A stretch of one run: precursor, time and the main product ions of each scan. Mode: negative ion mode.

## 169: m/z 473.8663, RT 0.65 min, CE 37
126.905:874 202.974:45 215.836:46 251.952:64 276.799:999

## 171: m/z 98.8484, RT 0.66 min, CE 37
82.954:999

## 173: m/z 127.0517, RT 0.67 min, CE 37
126.905:999

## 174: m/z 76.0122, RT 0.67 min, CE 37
53.569:112 56.522:115 57.206:109 60.109:127 69.560:132 72.406:219 76.012:999

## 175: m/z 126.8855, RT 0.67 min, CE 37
126.905:999

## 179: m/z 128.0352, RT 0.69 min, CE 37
54.756:161 55.240:157 57.962:132 59.297:161 72.563:258 72.575:163 92.221:155 128.036:999

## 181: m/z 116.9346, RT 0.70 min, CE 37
53.268:86 60.836:103 73.030:206 79.499:91 116.935:999

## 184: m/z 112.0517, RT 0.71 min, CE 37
53.100:128 71.876:272 71.879:127 112.052:999

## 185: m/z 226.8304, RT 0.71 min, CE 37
64.904:46 99.926:662 189.099:41 226.831:999

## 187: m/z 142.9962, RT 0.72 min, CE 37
70.942:165 75.009:999 93.929:143 107.880:131

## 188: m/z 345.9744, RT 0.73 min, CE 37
60.079:130 60.083:126 100.946:999 188.035:126 225.217:141

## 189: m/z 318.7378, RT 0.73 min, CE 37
53.442:55 82.253:50 121.683:63 126.905:282 309.608:56 318.738:999

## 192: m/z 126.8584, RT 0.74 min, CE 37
126.905:999 127.048:5

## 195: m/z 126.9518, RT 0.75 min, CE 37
126.905:999

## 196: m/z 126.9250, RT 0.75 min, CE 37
126.905:999 127.048:5

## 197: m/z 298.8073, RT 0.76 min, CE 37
65.073:542 87.409:476 126.905:999 135.268:458 138.025:495 204.421:456 245.446:511 251.517:487

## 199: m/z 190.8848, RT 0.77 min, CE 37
54.815:40 65.238:44 67.444:39 72.517:70 157.783:41 174.890:297 190.885:999

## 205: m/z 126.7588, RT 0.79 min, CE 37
126.905:999

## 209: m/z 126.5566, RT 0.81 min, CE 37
126.905:999 127.049:9

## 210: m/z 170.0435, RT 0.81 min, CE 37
75.852:95 102.056:999 115.086:97 143.575:119

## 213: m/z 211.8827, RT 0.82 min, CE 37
64.165:48 70.479:376 70.484:215 106.505:46 126.905:999 176.644:43 211.883:92

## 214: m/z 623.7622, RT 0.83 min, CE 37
77.894:75 99.431:77 113.769:71 126.905:416 276.799:999 349.473:72

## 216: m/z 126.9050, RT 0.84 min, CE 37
126.905:999 127.048:7

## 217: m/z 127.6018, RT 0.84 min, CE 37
62.555:809 68.414:936 92.938:999

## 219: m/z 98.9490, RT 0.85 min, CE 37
82.954:45 98.949:999

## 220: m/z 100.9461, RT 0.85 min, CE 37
84.951:38 100.946:999

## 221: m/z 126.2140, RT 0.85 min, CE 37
50.381:435 60.024:511 74.796:434 83.925:459 126.217:999

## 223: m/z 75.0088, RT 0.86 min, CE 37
72.993:75 75.009:999

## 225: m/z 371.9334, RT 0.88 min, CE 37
126.905:999

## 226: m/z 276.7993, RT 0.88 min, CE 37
126.905:999 276.800:676

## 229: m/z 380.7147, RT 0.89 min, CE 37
126.905:999 380.715:113

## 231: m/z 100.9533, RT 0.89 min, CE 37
84.951:999

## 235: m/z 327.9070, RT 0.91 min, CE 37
126.905:999

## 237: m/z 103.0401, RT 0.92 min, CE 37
59.014:999 61.867:50 73.572:43 103.040:71

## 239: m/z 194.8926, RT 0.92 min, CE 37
126.905:999

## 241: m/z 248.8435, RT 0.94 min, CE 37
98.949:999 126.905:109 248.844:174

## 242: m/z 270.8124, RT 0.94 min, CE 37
126.905:999

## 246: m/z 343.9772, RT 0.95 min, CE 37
56.576:50 72.151:68 72.154:56 98.949:999 198.167:59

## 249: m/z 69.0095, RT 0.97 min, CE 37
69.009:999

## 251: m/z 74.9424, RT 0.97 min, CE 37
72.993:999

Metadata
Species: Mus musculus
Acquired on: Thermo Q Exactive Plus Orbitrap
Study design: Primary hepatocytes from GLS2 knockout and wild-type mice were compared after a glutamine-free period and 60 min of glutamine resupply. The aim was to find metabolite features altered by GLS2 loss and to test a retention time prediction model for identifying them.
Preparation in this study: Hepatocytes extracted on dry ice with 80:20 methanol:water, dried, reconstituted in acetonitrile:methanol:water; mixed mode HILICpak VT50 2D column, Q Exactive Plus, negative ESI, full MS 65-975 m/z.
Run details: material: primary hepatocytes; genotype: wild type; treatment: 5 mM glutamine resupply after glutamine-free medium; time: 60 min after glutamine
Dataset: GLS2KO vs WT mouse hepatocytes
